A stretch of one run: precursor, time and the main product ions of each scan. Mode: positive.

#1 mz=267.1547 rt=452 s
Major:
267.1523
Moderate:
184.9603, 247.1527, 249.1210, 250.1429, 251.1823, 265.0907
Minor:
255.2038

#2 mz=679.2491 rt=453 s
Major:
337.1042, 365.1339
Moderate:
366.1363
Minor:
117.0915, 239.1658, 338.0950, 339.1174, 367.1219, 367.1417, 498.3682, 529.4778, 677.3636

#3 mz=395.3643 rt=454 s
Major:
395.3686
Moderate:
105.0320, 105.0691, 109.0623, 121.1086, 133.0964, 145.0987, 159.1115, 161.1352, 173.1125, 195.1166, 201.1679, 227.1776, 241.1836, 249.1378, 255.2035, 295.2379, 377.3239

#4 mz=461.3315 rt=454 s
Major:
443.2977, 443.3365
Moderate:
111.0438, 113.1228, 131.0861, 139.0670, 155.1012, 173.1487, 189.1157, 189.1343, 281.2463, 303.2033, 415.3228, 441.3397, 443.2325, 444.2943, 458.3475, 459.3075

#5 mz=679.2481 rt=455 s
Major:
365.1355
Moderate:
337.1024, 366.1458
Minor:
99.0821, 205.1298, 297.2587, 337.0096, 338.1064, 365.0705, 367.1476, 447.3156, 677.4421

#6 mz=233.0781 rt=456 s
Major:
233.0780
Minor:
161.1257

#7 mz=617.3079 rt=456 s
Major:
617.3074
Moderate:
269.1379, 315.0981
Minor:
179.0483, 179.0714, 195.0575, 259.0222, 259.0446, 275.0344, 317.1457, 319.1919, 331.1021, 389.1702, 515.2060, 543.2335, 549.4092, 561.2391, 615.4378

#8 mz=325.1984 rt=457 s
Major:
325.1992
Minor:
133.0986, 149.0595, 159.1188, 179.1875, 205.1256, 222.9624, 225.2259, 229.0797, 236.2354, 237.2201, 240.0901, 265.2368, 289.2833, 322.7186, 323.2386

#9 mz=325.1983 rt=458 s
Major:
325.1945
Minor:
111.1142, 123.0970, 124.0800, 127.1053, 155.1109, 159.1017, 161.1120, 161.1325, 165.1610, 185.1058, 189.1114, 209.1906, 267.2539, 269.0976, 289.2688, 291.2337, 323.2420

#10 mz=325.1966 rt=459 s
Major:
325.1969
Minor:
99.0891, 137.1216, 149.1227, 157.1198, 189.1067, 196.0973, 208.0673, 269.1523, 287.2590, 292.2194, 300.2479, 307.2612, 307.3235

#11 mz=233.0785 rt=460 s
Major:
233.0765

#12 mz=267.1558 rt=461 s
Major:
267.1529
Moderate:
251.2017, 251.2333, 265.1482
Minor:
167.0392, 249.1488, 265.1275

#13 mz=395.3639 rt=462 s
Major:
395.3611
Moderate:
95.0554, 109.1034, 133.0979, 141.0658, 142.0607, 247.2430, 261.2565, 262.1118, 279.0812, 327.2840, 337.0953, 367.1962, 375.2843, 377.3409, 378.3189, 378.3482, 393.2744

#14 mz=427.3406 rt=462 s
Major:
427.3360
Minor:
105.0694, 125.0649, 144.1138, 161.0961, 163.1086, 175.1421, 227.1243, 256.2052, 367.1562, 375.2210, 389.0462, 391.3576, 393.2910, 393.3503, 411.3753, 425.2697, 425.3163

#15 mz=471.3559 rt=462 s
Major:
107.0810, 141.0633, 173.1335, 261.0800, 261.1134, 365.1163, 381.2359, 453.3340, 469.3316
Moderate:
165.0826, 179.1689, 211.1183, 221.1601, 279.1132, 328.2314, 397.2468, 400.2393, 410.3596

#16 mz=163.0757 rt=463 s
Major:
105.0348, 163.0718
Minor:
124.0375

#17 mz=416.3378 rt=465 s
Major:
97.0641
Moderate:
125.0587, 177.1237, 190.1310, 215.1133, 261.2385, 319.2079, 321.2346, 365.3088, 381.3582, 382.3102, 398.3132, 398.3450, 399.3566, 400.3457, 414.2476, 414.3451, 414.3860

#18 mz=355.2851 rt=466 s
Major:
95.0203, 158.9971, 181.0838, 222.0491, 331.2526, 331.3009, 335.3059
Moderate:
91.0558, 107.0504, 131.0906, 169.0859, 175.1499, 189.1680, 239.1437, 259.2345, 336.3309, 339.2325

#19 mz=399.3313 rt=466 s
Major:
111.1109, 113.1344, 115.0732, 144.0697, 151.0697, 175.1584, 176.0914, 185.1334, 189.1685, 203.1243, 203.1432, 235.1310, 315.1167, 397.3015, 397.4510
Moderate:
177.1526, 271.1786, 381.2775

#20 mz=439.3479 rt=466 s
Major:
437.3240
Moderate:
109.1030, 324.2931
Minor:
110.1087, 169.1042, 211.1858, 228.1787, 241.1806, 247.1753, 265.2606, 267.1742, 309.1797, 311.2730, 325.0905, 405.2093, 420.3701, 421.3531, 437.2024

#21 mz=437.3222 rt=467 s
Major:
311.2761
Moderate:
149.0432, 154.1310, 159.1132, 201.1557, 206.1890, 208.1354, 215.1831, 225.0609, 231.1543, 261.1866, 281.2458, 311.2477, 312.2919, 337.3307, 419.3125, 419.3588, 435.3422

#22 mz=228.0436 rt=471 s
Major:
114.0904, 149.0636, 209.1407
Moderate:
125.0928, 127.1144, 165.1550, 167.1339, 209.1096, 210.1491

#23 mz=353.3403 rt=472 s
Major:
209.1954, 331.3029, 335.3290
Moderate:
135.0956, 188.1560, 221.2277, 265.2146, 266.2480, 278.2095, 295.2702, 296.2731, 299.0900, 350.3127, 351.2276, 353.3423

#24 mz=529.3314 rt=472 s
Major:
251.0531, 269.0464, 269.0683, 325.0789, 325.1207, 381.1857
Moderate:
104.0946, 227.0986, 231.1046, 251.1216, 293.2187, 381.1403, 452.3701, 455.2581, 485.3442, 486.3525, 509.3638, 509.4235

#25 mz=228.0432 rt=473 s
Major:
228.0432
Moderate:
102.0942, 209.1312, 209.1562, 211.0918

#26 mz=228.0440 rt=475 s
Major:
228.0468
Moderate:
149.0554
Minor:
94.0756, 191.1022, 200.0518, 211.0681

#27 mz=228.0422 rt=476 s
Major:
228.0459
Moderate:
113.0779, 121.1019, 191.1332, 209.1443, 210.1547, 211.0923
Minor:
109.0971, 211.0691

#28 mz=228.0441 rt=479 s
Major:
228.0402
Moderate:
105.0373, 128.1202, 153.0819, 209.1564
Minor:
212.1067

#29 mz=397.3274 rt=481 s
Major:
397.3255
Moderate:
159.1154, 173.1342, 185.1210, 256.2225, 281.2345, 283.1036, 323.2721, 379.2926, 395.3297, 395.3717, 395.4286
Minor:
275.2576

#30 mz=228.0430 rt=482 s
Major:
228.0468
Moderate:
127.0822, 127.1041, 133.1089, 149.0568, 158.9693, 167.0576, 209.1597
Minor:
174.1282

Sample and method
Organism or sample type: Homo sapiens
Mass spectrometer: maXis
Preparation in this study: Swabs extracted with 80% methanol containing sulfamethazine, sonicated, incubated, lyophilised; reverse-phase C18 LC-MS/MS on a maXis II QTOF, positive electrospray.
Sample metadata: method: reverse phase C18, positive ESI, maXis II; clinical group: deceased; extract: 80% methanol; treatment: decomposition of donor body outdoors; material: skin swab
Data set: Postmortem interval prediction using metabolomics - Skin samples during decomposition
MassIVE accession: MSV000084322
